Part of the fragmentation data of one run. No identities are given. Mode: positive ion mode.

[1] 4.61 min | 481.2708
73.028 68
87.042 261
89.058 999
90.061 70
91.045 78
95.047 94
99.043 102
111.042 167
113.057 114
131.066 62
133.083 892
134.086 79
137.056 164
155.067 175
177.107 245
277.090 80
393.201 75
437.225 122

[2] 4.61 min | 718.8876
87.042 163
89.058 582
111.041 80
131.067 74
133.082 999
137.056 76
155.066 106
175.092 69
177.107 393
221.133 67
243.116 76
287.141 72
331.165 72
393.200 69
437.223 79
481.249 116
525.274 97
569.299 70

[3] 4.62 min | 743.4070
87.042 115
89.058 485
131.067 72
133.082 775
155.066 84
177.107 296
287.140 65
349.173 68
393.199 68
437.223 91
481.248 112
525.273 124
569.299 94
613.323 64
740.375 999
740.877 755
741.378 371
741.879 134

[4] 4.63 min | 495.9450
73.027 75
87.042 253
89.058 994
95.047 92
99.042 96
111.041 176
113.057 92
133.082 999
134.086 72
137.055 180
155.066 169
177.107 297
195.116 66
233.063 74
277.088 70
393.199 91
437.224 154
481.248 137

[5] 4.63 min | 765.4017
87.042 28
89.058 117
133.082 217
155.066 19
177.107 86
305.148 26
349.173 32
393.198 34
437.223 42
481.248 58
525.273 58
569.298 47
613.323 29
762.388 485
762.890 394
763.391 191
763.892 77
765.397 999

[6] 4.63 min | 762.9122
87.042 132
89.058 531
131.067 80
133.082 999
155.066 98
175.091 84
177.107 407
221.132 79
287.141 73
305.149 84
331.165 82
349.173 116
393.198 123
437.223 141
481.248 187
525.273 186
569.298 158
613.323 102

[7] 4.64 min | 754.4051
87.042 139
89.058 557
131.067 80
133.082 999
155.066 94
177.107 379
221.133 77
243.116 78
261.123 107
287.140 81
305.148 149
349.173 185
393.198 213
437.223 256
481.248 288
525.273 264
569.299 205
613.323 109

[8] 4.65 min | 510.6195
87.042 245
89.058 999
91.045 60
95.047 89
99.041 79
111.041 141
113.057 85
131.066 67
133.082 964
134.085 64
137.056 162
155.066 132
177.107 302
277.088 66
349.172 66
393.198 95
437.224 150
481.247 170

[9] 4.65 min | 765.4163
87.042 109
89.058 456
131.067 67
133.082 826
155.066 77
177.107 349
287.141 63
349.173 67
393.198 86
437.223 99
481.247 126
525.273 135
569.298 112
613.322 66
762.388 999
762.889 793
763.392 409
763.892 153

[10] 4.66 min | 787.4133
87.042 28
89.058 115
133.082 215
177.107 86
305.148 24
349.173 33
393.198 36
437.223 41
481.248 55
525.273 58
569.297 52
613.323 37
657.347 19
784.400 400
784.902 364
785.403 176
785.905 71
787.409 999

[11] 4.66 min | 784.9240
87.042 114
89.058 503
131.067 82
133.082 999
155.066 75
175.092 74
177.107 426
221.132 84
287.140 78
305.149 79
331.166 86
349.173 93
393.198 116
437.223 139
481.248 175
525.273 203
569.297 169
613.323 117

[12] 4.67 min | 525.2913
87.042 236
89.058 890
95.047 78
99.042 92
111.041 158
113.057 92
131.066 81
133.082 999
134.086 75
137.056 136
155.066 136
177.107 287
277.088 70
305.147 93
349.173 95
393.198 141
437.224 209
481.248 237

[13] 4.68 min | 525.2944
87.042 235
89.058 951
95.047 74
99.042 74
111.041 145
113.057 88
131.067 72
133.082 999
134.085 64
137.056 117
155.066 130
177.107 295
199.091 57
305.148 66
349.172 86
393.198 104
437.223 159
481.248 169

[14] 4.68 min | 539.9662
87.042 194
89.058 853
99.042 87
111.041 135
113.057 87
133.082 999
134.086 79
137.056 135
155.067 136
177.107 320
261.122 85
277.088 81
305.147 119
349.173 153
393.199 176
437.223 276
481.247 332
525.272 307

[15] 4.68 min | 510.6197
87.042 226
89.058 999
91.045 68
95.046 71
99.041 84
111.041 154
113.057 109
131.067 71
133.082 966
137.056 120
155.065 126
175.092 70
177.107 309
305.149 72
349.170 77
393.196 96
437.223 147
481.247 171

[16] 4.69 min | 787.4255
87.042 131
89.058 501
133.082 999
155.066 90
177.107 417
221.132 76
349.173 78
375.190 74
393.197 100
437.223 113
481.248 146
525.273 160
569.298 140
613.322 94
784.400 914
784.902 850
785.403 426
785.905 144

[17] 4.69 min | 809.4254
87.042 32
89.058 136
133.082 250
177.107 112
305.148 23
349.173 29
393.198 33
437.223 43
481.248 50
525.272 60
569.297 55
613.322 42
657.349 23
806.413 316
806.914 308
807.415 146
807.916 61
809.422 999

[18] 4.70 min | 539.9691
87.042 235
89.058 950
95.047 71
99.041 75
111.041 127
113.057 97
131.066 65
133.082 999
134.085 61
137.056 131
155.066 114
177.107 317
305.147 65
349.174 86
393.199 111
437.223 159
481.248 180
525.274 152

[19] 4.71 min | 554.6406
87.042 185
89.058 877
95.047 68
111.041 101
113.056 84
133.082 999
137.056 103
155.066 116
177.107 318
261.123 86
305.148 112
349.173 134
393.198 171
437.222 237
481.248 299
482.252 70
525.273 289
526.277 74

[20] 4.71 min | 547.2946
87.042 191
89.058 779
111.041 115
133.082 931
137.056 106
155.065 95
177.107 324
261.123 135
305.148 222
349.172 260
393.198 301
437.224 451
481.248 603
482.251 139
525.273 583
526.277 151
545.272 999
545.607 724

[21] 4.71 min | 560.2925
87.042 181
89.058 823
111.041 104
133.082 999
137.056 100
155.066 119
177.107 356
261.123 154
277.088 100
305.148 225
349.173 299
393.198 357
437.223 537
438.227 119
481.248 629
482.250 157
525.273 668
526.275 147

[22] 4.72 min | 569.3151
87.042 180
89.058 788
111.041 111
113.057 77
133.082 999
134.085 74
137.056 109
155.066 112
177.107 339
261.123 102
305.148 117
349.173 155
393.198 221
437.223 307
481.247 399
482.251 89
525.273 374
526.276 78

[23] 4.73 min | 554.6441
87.042 218
89.058 918
99.041 78
111.041 129
113.057 93
131.066 72
133.082 999
134.086 67
137.056 115
155.066 114
177.107 321
261.122 63
305.149 76
349.173 93
393.197 116
437.223 161
481.248 219
525.273 186

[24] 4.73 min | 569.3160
87.043 212
89.058 824
99.041 62
111.041 112
113.057 83
131.066 70
133.082 999
137.056 107
155.066 105
177.107 343
261.123 69
305.148 100
349.174 141
393.198 168
437.223 221
481.249 283
525.273 300
526.275 69

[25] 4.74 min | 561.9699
87.042 180
89.058 776
111.041 108
133.083 839
137.056 94
155.066 83
177.107 293
261.123 121
305.148 146
349.173 214
393.199 291
437.224 430
481.248 559
482.252 124
525.273 543
526.276 132
559.947 999
560.282 766

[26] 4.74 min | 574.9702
87.043 194
89.058 829
133.082 999
137.056 102
144.073 111
177.108 384
261.123 125
305.148 192
349.173 273
393.198 376
437.223 493
438.226 113
481.248 647
482.252 140
525.273 634
526.277 144
569.298 496
570.300 130

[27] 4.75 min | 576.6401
87.042 112
89.058 539
111.041 80
133.082 646
177.107 227
261.124 85
305.149 116
349.174 184
393.198 220
437.224 318
481.248 410
482.252 90
525.273 430
526.278 116
569.299 349
570.303 89
574.623 999
574.957 807

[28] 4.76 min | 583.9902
87.042 191
89.058 877
111.041 97
113.056 75
133.082 999
134.086 76
137.056 109
155.066 91
177.107 313
305.147 84
349.173 125
393.197 169
437.223 221
481.247 293
525.272 323
526.276 69
569.297 229
570.301 67

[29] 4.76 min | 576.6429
87.042 157
89.058 719
111.041 96
133.082 815
177.108 265
261.123 101
305.148 158
349.173 209
393.198 274
437.223 368
481.247 474
482.250 106
525.272 505
526.277 122
569.297 398
570.301 110
574.622 999
574.956 863

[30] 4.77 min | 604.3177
87.042 179
89.058 759
133.082 999
144.073 139
155.066 88
177.107 396
261.122 119
305.148 188
349.173 257
393.198 345
437.223 509
438.225 107
481.248 676
482.252 178
525.272 712
526.277 196
569.298 608
570.302 178

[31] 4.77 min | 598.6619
87.042 182
89.058 782
111.041 81
113.056 74
131.067 75
133.082 999
137.056 89
155.066 87
177.107 348
305.148 91
349.172 117
393.197 163
437.223 219
481.248 300
525.272 313
526.277 95
569.298 279
570.302 73

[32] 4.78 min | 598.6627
87.042 209
89.057 872
111.040 80
113.057 98
131.066 80
133.081 999
137.055 92
155.065 86
177.106 313
221.131 65
305.147 96
349.170 100
393.196 153
437.220 207
481.245 279
525.270 283
526.274 75
569.295 244

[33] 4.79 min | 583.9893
87.042 190
89.057 851
111.041 82
113.056 87
131.066 63
133.082 999
137.055 103
155.065 90
177.106 352
261.122 63
305.147 79
349.170 106
393.196 126
437.221 191
481.246 259
525.271 255
526.274 70
569.294 220

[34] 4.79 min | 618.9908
87.042 155
89.057 688
133.082 999
144.073 140
177.106 391
305.146 199
349.171 264
393.196 358
437.221 458
481.245 619
482.250 138
525.271 700
526.273 174
539.986 113
569.294 643
570.299 160
613.319 447
614.324 124

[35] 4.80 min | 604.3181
87.042 176
89.057 746
111.040 118
133.081 999
144.072 112
177.106 406
261.122 111
305.146 164
349.171 253
393.196 289
437.220 409
481.245 555
482.249 129
525.270 661
526.274 147
569.295 541
570.299 145
601.350 126

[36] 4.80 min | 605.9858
87.042 129
89.057 603
133.082 721
144.073 82
177.106 250
261.121 95
305.146 143
349.171 174
393.196 255
437.221 310
481.244 391
482.249 96
525.271 442
526.274 117
569.295 397
570.297 102
603.969 999
604.303 876

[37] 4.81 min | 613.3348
87.041 219
89.057 803
111.040 82
113.056 80
131.065 97
133.081 999
137.055 90
155.064 90
177.105 374
305.145 105
349.169 138
393.194 151
437.218 235
481.243 305
525.267 317
526.272 76
569.292 295
570.294 78

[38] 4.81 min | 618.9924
87.041 182
89.057 712
133.081 999
144.072 165
177.105 367
305.145 165
349.170 200
393.193 321
437.218 383
481.243 538
482.249 121
525.268 618
526.270 134
539.982 116
569.292 573
570.296 145
613.316 433
614.320 119

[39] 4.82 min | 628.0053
87.041 174
89.057 756
131.066 86
133.081 999
137.055 82
177.106 391
305.145 106
349.169 133
393.194 191
437.218 247
481.243 320
525.267 360
526.270 90
569.292 350
603.966 85
611.295 102
611.626 78
613.317 237

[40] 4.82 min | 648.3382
87.041 158
89.057 652
133.081 999
144.072 146
177.105 395
261.122 113
305.144 173
349.171 245
393.193 307
437.219 422
481.242 574
482.247 123
525.268 658
526.272 164
569.292 728
570.297 175
613.316 534
614.319 149

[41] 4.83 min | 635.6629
87.041 95
89.057 361
133.081 471
177.105 193
305.146 80
349.169 123
393.194 154
437.218 196
481.243 268
525.268 313
526.270 84
569.292 314
570.295 86
613.316 223
633.316 712
633.651 698
633.985 413
635.657 999

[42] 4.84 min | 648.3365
87.041 171
89.056 733
133.080 999
144.071 110
177.104 370
305.144 179
349.169 215
393.192 320
437.217 432
438.219 108
481.241 617
482.245 128
525.265 725
526.270 196
569.290 658
570.292 190
613.314 506
614.316 160

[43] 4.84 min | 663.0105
89.057 736
133.080 999
144.071 186
177.105 395
305.144 171
349.166 277
393.192 304
437.217 388
481.241 536
482.245 152
525.265 670
526.268 173
569.290 686
570.293 160
613.314 590
614.318 157
657.338 367
661.326 137

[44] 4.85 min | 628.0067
87.041 181
89.056 751
111.039 89
113.055 82
133.080 999
155.063 85
177.104 336
305.143 92
349.167 154
393.192 157
437.217 242
481.241 268
525.266 308
526.269 83
569.290 297
611.293 82
613.313 236
614.319 86

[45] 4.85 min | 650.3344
87.041 105
89.057 427
133.080 536
177.104 196
305.144 101
349.169 139
393.193 184
437.217 207
481.242 278
525.265 356
526.268 96
569.290 365
613.314 263
614.317 78
647.989 698
648.322 706
648.659 389
650.328 999

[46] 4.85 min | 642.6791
87.041 203
89.057 750
113.056 85
133.080 999
177.104 343
221.129 85
305.143 106
349.169 166
393.193 203
437.218 256
481.242 294
482.245 85
525.265 336
526.269 103
569.289 342
613.314 233
618.636 87
625.967 100

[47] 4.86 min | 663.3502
87.041 210
89.057 723
133.081 999
177.105 347
305.145 166
349.169 237
393.193 309
437.217 435
481.242 564
525.266 609
569.291 663
570.296 195
613.315 509
657.339 333
660.331 178
661.328 239
661.586 189
661.834 179

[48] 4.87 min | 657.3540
87.041 147
89.057 734
133.080 999
177.105 370
261.120 94
277.084 92
305.144 146
349.169 211
393.193 246
437.218 273
481.242 329
525.266 402
526.268 99
569.291 380
570.294 110
613.316 292
633.314 97
640.641 92

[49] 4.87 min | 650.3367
87.041 127
89.057 517
133.081 735
177.105 277
305.144 127
349.168 167
393.194 203
437.218 240
481.241 321
525.267 424
526.270 121
569.291 406
570.296 112
613.314 310
647.989 563
648.323 580
648.658 368
650.329 999

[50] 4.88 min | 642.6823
87.041 164
89.057 829
113.056 92
133.081 999
177.105 352
221.129 94
305.144 107
349.170 154
393.194 192
437.218 224
481.243 289
525.266 389
569.292 321
613.314 275
625.969 100
626.303 77
639.817 78
640.320 76

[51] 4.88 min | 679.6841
87.041 116
89.057 449
133.080 657
177.104 277
305.145 100
349.169 178
393.193 233
437.217 268
481.242 339
525.266 447
526.270 104
569.290 406
613.316 357
657.338 231
677.339 668
677.675 599
678.008 370
679.680 999

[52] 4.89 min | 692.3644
87.042 219
89.057 863
133.081 999
177.106 460
233.062 144
305.146 203
349.170 266
393.193 359
437.221 450
481.244 546
525.268 716
526.273 156
569.293 683
570.294 194
613.318 590
614.322 165
657.343 384
658.346 139

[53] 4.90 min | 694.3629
89.058 414
133.081 548
177.106 261
305.146 97
349.172 143
393.195 231
437.221 280
481.244 319
525.268 391
526.270 118
569.295 360
570.297 100
613.317 309
657.341 199
692.018 450
692.352 540
692.685 308
694.358 999

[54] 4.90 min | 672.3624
87.042 189
89.057 747
133.081 999
177.106 308
305.144 147
349.171 202
393.196 245
437.220 282
481.243 320
525.270 365
526.272 121
569.295 362
570.294 109
613.319 338
614.320 102
655.324 112
657.344 195
670.083 81

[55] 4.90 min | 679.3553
87.042 181
89.057 737
133.081 942
144.073 161
177.105 460
305.145 214
349.169 258
393.195 377
437.222 398
481.243 539
525.268 638
569.293 631
570.294 205
613.318 454
657.343 276
677.342 585
677.677 537
679.349 999

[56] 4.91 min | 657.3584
87.042 237
89.057 744
133.081 999
144.073 115
177.106 327
277.087 106
305.145 134
349.172 207
393.196 267
437.219 263
481.245 310
525.269 391
569.294 363
570.292 109
613.320 286
633.320 138
640.645 146
640.979 144

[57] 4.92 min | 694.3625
87.042 229
89.058 833
133.082 999
177.106 426
305.148 170
349.171 251
393.196 388
437.220 412
481.246 461
525.270 569
569.296 516
613.322 410
614.324 134
657.343 282
692.020 367
692.352 421
692.685 253
694.358 766

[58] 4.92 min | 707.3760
89.058 676
133.081 999
177.107 378
349.171 281
393.196 310
437.221 380
481.245 407
525.270 652
569.295 568
570.299 172
613.320 500
657.344 400
701.368 167
704.358 270
704.607 172
705.360 372
705.617 347
705.862 331

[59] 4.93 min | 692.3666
87.042 138
89.057 727
133.081 999
177.105 311
305.147 164
349.171 210
393.195 301
437.222 355
481.244 443
525.270 528
526.274 120
569.295 475
570.294 124
613.322 428
614.325 135
657.344 290
690.351 140
690.850 132

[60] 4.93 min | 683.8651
87.042 217
89.058 614
133.082 999
177.106 272
277.088 98
349.170 218
393.196 201
437.222 229
481.245 263
525.269 260
569.295 328
570.298 99
613.319 258
657.347 194
680.354 135
681.083 98
682.094 93
682.345 201

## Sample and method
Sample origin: Mus musculus
Instrument: maXis
Preparation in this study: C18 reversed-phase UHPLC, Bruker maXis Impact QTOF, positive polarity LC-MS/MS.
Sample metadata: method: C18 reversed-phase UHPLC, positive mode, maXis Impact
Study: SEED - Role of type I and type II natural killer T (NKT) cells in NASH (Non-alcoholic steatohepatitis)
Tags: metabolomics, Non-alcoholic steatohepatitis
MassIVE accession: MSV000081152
